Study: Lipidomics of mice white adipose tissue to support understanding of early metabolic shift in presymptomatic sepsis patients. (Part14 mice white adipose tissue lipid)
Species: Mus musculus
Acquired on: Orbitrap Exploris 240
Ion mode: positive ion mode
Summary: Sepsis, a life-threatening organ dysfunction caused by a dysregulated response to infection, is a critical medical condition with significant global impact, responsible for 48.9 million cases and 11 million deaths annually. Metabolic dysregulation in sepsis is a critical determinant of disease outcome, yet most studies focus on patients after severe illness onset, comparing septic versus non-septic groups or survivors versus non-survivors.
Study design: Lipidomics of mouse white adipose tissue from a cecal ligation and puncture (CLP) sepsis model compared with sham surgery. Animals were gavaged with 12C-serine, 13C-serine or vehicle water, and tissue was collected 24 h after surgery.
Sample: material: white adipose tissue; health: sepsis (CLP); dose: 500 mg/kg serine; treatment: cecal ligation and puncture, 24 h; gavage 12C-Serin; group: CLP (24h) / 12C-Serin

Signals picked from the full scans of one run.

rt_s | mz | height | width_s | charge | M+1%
636 | 746.626 | 2.7e5 | 13 | - | -
636 | 222.113 | 2.7e5 | 14 | - | -
636 | 429.089 | 2.6e5 | 9 | - | -
636 | 250.075 | 2.4e5 | 9 | - | -
636 | 249.569 | 2.2e5 | 8 | - | -
636 | 555.176 | 2.0e5 | 10 | - | -
636 | 778.589 | 3.4e5 | 7 | - | -
636 | 791.540 | 2.8e5 | 9 | - | -
637 | 1275.927 | 1.3e6 | 8 | 1 | 90
637 | 359.029 | 8.7e5 | 8 | 1 | 31
637 | 1045.332 | 4.3e5 | 9 | - | -
637 | 629.195 | 4.0e5 | 3 | - | -
637 | 1291.902 | 3.7e5 | 6 | 1 | 98
637 | 758.222 | 3.2e5 | 5 | - | -
637 | 388.254 | 2.8e5 | 18 | - | -
637 | 596.223 | 2.4e5 | 26 | - | -
637 | 658.508 | 2.4e5 | 13 | - | -
638 | 750.558 | 2.2e6 | 9 | 1 | 44
638 | 744.553 | 1.8e6 | 9 | 1 | 41
638 | 706.493 | 1.4e6 | 10 | - | -
638 | 686.439 | 1.3e6 | 10 | - | -
638 | 694.496 | 6.1e5 | 10 | - | -
638 | 695.499 | 5.9e5 | 5 | - | -
638 | 1012.304 | 5.0e5 | 8 | - | -
638 | 1014.304 | 4.9e5 | 8 | 1 | 46
638 | 1270.971 | 4.7e5 | 8 | - | -
638 | 440.358 | 4.1e5 | 14 | - | -
638 | 554.176 | 4.0e5 | 14 | - | -
638 | 225.043 | 3.6e5 | 8 | - | -
638 | 703.414 | 2.9e5 | 7 | - | -
638 | 249.826 | 2.7e5 | 10 | - | -
638 | 1100.266 | 2.7e5 | 7 | - | -
638 | 790.536 | 5.8e5 | 9 | - | -
638 | 1342.927 | 5.3e5 | 5 | 1 | 83
638 | 700.588 | 3.4e5 | 8 | - | -
638 | 496.421 | 2.8e5 | 14 | - | -
639 | 1398.989 | 1.6e6 | 8 | 1 | 93
639 | 892.541 | 3.1e5 | 4 | - | -
640 | 707.495 | 8.0e5 | 11 | - | -
640 | 766.581 | 5.0e5 | 10 | - | -
640 | 721.507 | 3.2e5 | 11 | - | -
640 | 214.918 | 2.3e5 | 16 | - | -
640 | 752.564 | 3.7e5 | 14 | - | -
640 | 736.474 | 3.1e5 | 7 | - | -
641 | 701.409 | 1.6e6 | 10 | 1 | 48
641 | 848.513 | 2.2e5 | 16 | - | -
641 | 432.280 | 2.1e5 | 16 | - | -
642 | 670.242 | 2.5e5 | 14 | - | -
642 | 736.612 | 2.1e5 | 4 | - | -
642 | 850.251 | 2.0e5 | 13 | - | -
642 | 759.227 | 1.8e5 | 7 | - | -
642 | 1101.266 | 1.8e5 | 6 | 1 | 95
642 | 590.515 | 1.8e5 | 7 | - | -
642 | 339.290 | 1.8e5 | 7 | - | -
642 | 804.490 | 2.0e5 | 11 | - | -
645 | 794.570 | 3.4e5 | 11 | 1 | 55
645 | 1013.263 | 2.2e5 | 9 | 1 | 92
645 | 1012.261 | 2.1e5 | 9 | - | -
645 | 610.625 | 2.6e5 | 15 | 1 | 50
648 | 282.905 | 2.3e5 | 16 | - | -
649 | 984.236 | 1.7e6 | 12 | 1 | 96
652 | 1041.303 | 2.1e5 | 6 | - | -
653 | 651.575 | 6.6e5 | 4 | - | -
653 | 537.535 | 3.7e5 | 13 | - | -
654 | 716.433 | 7.2e5 | 3 | - | -
654 | 570.508 | 4.2e5 | 3 | - | -
656 | 1229.986 | 2.3e6 | 12 | 1 | 102
657 | 692.608 | 1.1e6 | 5 | - | -
657 | 836.220 | 9.3e5 | 14 | - | -
657 | 313.274 | 1.2e6 | 9 | - | -
657 | 261.221 | 9.9e5 | 9 | - | -
658 | 678.593 | 2.1e6 | 17 | - | -
658 | 263.237 | 1.4e6 | 9 | - | -
658 | 665.580 | 1.3e6 | 7 | - | -
658 | 227.448 | 1.1e6 | 5 | - | -
659 | 835.218 | 1.4e6 | 10 | - | -
659 | 834.221 | 1.6e6 | 12 | - | -
660 | 1317.975 | 1.4e6 | 11 | 1 | 104
660 | 608.552 | 1.1e6 | 10 | - | -
661 | 573.487 | 1.4e6 | 11 | - | -
661 | 227.451 | 1.3e6 | 9 | - | -
662 | 649.560 | 1.5e6 | 13 | - | -
662 | 774.602 | 1.4e6 | 9 | - | -
662 | 1251.043 | 1.0e6 | 10 | - | -
663 | 675.566 | 1.3e6 | 12 | - | -
663 | 1361.063 | 1.7e6 | 3 | - | -
664 | 640.526 | 9.1e5 | 13 | - | -
664 | 769.455 | 8.2e5 | 7 | - | -
664 | 1047.203 | 7.7e5 | 19 | - | -
664 | 677.554 | 7.6e5 | 3 | - | -
665 | 1045.204 | 1.5e6 | 8 | - | -
665 | 679.549 | 8.1e5 | 5 | - | -
666 | 776.558 | 1.5e6 | 7 | 1 | 47
666 | 1044.203 | 1.3e6 | 8 | - | -
666 | 752.560 | 1.1e6 | 6 | - | -
668 | 738.549 | 8.6e5 | 16 | - | -
668 | 764.573 | 2.8e5 | 13 | - | -
668 | 646.541 | 2.5e5 | 7 | - | -
668 | 1056.350 | 3.4e5 | 11 | - | -
668 | 684.507 | 2.5e5 | 4 | - | -
668 | 925.270 | 2.3e5 | 13 | - | -
668 | 880.245 | 2.1e5 | 3 | - | -
669 | 1028.320 | 1.8e5 | 7 | - | -
670 | 670.187 | 4.4e5 | 9 | - | -
670 | 775.255 | 1.9e5 | 8 | - | -
670 | 672.185 | 2.2e5 | 7 | 1 | 47
670 | 214.918 | 2.1e5 | 117 | - | -
670 | 685.435 | 1.9e5 | 19 | - | -
671 | 708.513 | 1.4e6 | 15 | 1 | 54
671 | 240.096 | 2.6e5 | 121 | - | -
672 | 774.252 | 2.7e5 | 9 | - | -
672 | 722.528 | 6.7e5 | 18 | 1 | 52
672 | 1054.353 | 2.7e5 | 12 | - | -
672 | 671.187 | 2.4e5 | 9 | - | -
672 | 750.557 | 2.0e5 | 14 | - | -
674 | 968.205 | 2.9e5 | 9 | 1 | 97
674 | 1072.233 | 2.4e5 | 11 | 1 | 100
674 | 222.113 | 2.1e5 | 120 | - | -
674 | 710.395 | 1.7e5 | 15 | - | -
675 | 596.525 | 1.1e6 | 17 | - | -
675 | 1217.987 | 2.5e5 | 8 | 1 | 69
675 | 1049.201 | 1.9e5 | 11 | 1 | 48
676 | 1046.202 | 1.1e6 | 21 | - | -
676 | 1101.265 | 5.8e5 | 15 | 1 | 81
676 | 634.485 | 3.7e5 | 12 | - | -
676 | 634.451 | 2.5e5 | 11 | - | -
676 | 760.584 | 2.2e5 | 5 | - | -
676 | 670.242 | 2.1e5 | 67 | - | -
676 | 1057.352 | 1.8e5 | 10 | - | -
676 | 671.243 | 1.7e5 | 9 | 1 | 61
676 | 339.289 | 6.4e5 | 9 | 1 | 19
676 | 1100.265 | 5.0e5 | 15 | - | -
677 | 746.605 | 1.7e6 | 17 | 1 | 44
677 | 335.258 | 6.8e5 | 8 | 1 | 17
677 | 663.495 | 1.7e5 | 11 | - | -
678 | 776.233 | 1.8e5 | 43 | - | -
679 | 800.617 | 3.1e5 | 17 | - | -
682 | 801.621 | 1.7e5 | 16 | - | -
690 | 712.289 | 6.5e5 | 10 | - | -
690 | 715.527 | 4.7e5 | 11 | 1 | 51
690 | 714.288 | 2.9e5 | 10 | 1 | 47
692 | 738.603 | 2.6e5 | 10 | 1 | 60
692 | 710.572 | 1.2e6 | 11 | 1 | 53
692 | 713.290 | 4.3e5 | 10 | - | -
692 | 731.501 | 3.0e5 | 10 | 1 | 54
692 | 862.252 | 2.5e5 | 11 | - | -
692 | 863.252 | 2.4e5 | 10 | - | -
693 | 684.556 | 1.5e6 | 11 | 1 | 46
693 | 705.485 | 4.6e5 | 10 | 1 | 48
693 | 712.585 | 4.3e5 | 9 | 1 | 46
694 | 689.512 | 6.3e5 | 11 | 1 | 46
694 | 337.274 | 2.0e5 | 12 | - | -
694 | 726.604 | 1.8e5 | 11 | 1 | 54
696 | 601.480 | 1.7e6 | 11 | 1 | 40
696 | 617.454 | 1.0e6 | 10 | 1 | 44
697 | 624.556 | 5.6e5 | 11 | 1 | 42
697 | 638.572 | 3.2e5 | 10 | - | -
697 | 561.487 | 1.7e5 | 9 | - | -
699 | 772.621 | 2.0e5 | 20 | - | -
700 | 986.236 | 2.5e5 | 14 | 1 | 68
701 | 984.236 | 2.8e5 | 13 | - | -
702 | 686.572 | 1.9e6 | 9 | 1 | 46
702 | 700.588 | 7.8e5 | 11 | - | -
702 | 350.892 | 1.7e5 | 86 | - | -
703 | 624.520 | 2.2e5 | 11 | - | -
703 | 679.470 | 1.8e6 | 11 | 1 | 54
703 | 714.603 | 3.2e5 | 10 | 1 | 46
704 | 701.591 | 3.9e5 | 12 | - | -
704 | 774.253 | 2.1e5 | 18 | 1 | 75
705 | 1101.265 | 2.5e5 | 17 | 1 | 86
706 | 688.588 | 2.0e6 | 11 | - | -
707 | 1100.266 | 2.4e5 | 17 | - | -
709 | 702.603 | 9.8e5 | 11 | 1 | 51
709 | 643.528 | 2.5e5 | 12 | 1 | 55
709 | 681.486 | 2.2e6 | 12 | 1 | 45
709 | 716.619 | 3.8e5 | 11 | 1 | 54
710 | 703.547 | 2.3e5 | 15 | - | -
711 | 689.591 | 8.4e5 | 11 | - | -
711 | 1046.203 | 5.8e5 | 18 | 1 | 67
713 | 1044.203 | 6.3e5 | 17 | - | -
713 | 1045.204 | 6.7e5 | 17 | - | -
713 | 800.617 | 6.6e5 | 15 | 1 | 57
713 | 702.543 | 5.1e5 | 15 | - | -
716 | 770.569 | 3.2e5 | 11 | 1 | 50
716 | 587.503 | 1.8e5 | 13 | 1 | 45
716 | 605.514 | 1.8e5 | 13 | 1 | 46
716 | 643.470 | 1.4e6 | 12 | 1 | 39
717 | 627.496 | 2.2e6 | 12 | 1 | 43
717 | 664.588 | 6.3e5 | 12 | 1 | 47
718 | 712.588 | 1.7e6 | 11 | 1 | 44
718 | 650.572 | 1.2e6 | 10 | 1 | 42
718 | 740.619 | 2.6e5 | 14 | 1 | 57
718 | 678.603 | 2.6e5 | 12 | - | -
718 | 726.604 | 6.2e5 | 15 | 1 | 57
719 | 689.512 | 2.2e6 | 15 | 1 | 47
720 | 705.486 | 1.5e6 | 15 | 1 | 47
720 | 288.922 | 2.4e5 | 120 | - | -
722 | 624.519 | 2.8e5 | 11 | 1 | 46
724 | 752.559 | 9.2e5 | 13 | 1 | 49
731 | 759.638 | 1.0e6 | 14 | 1 | 51
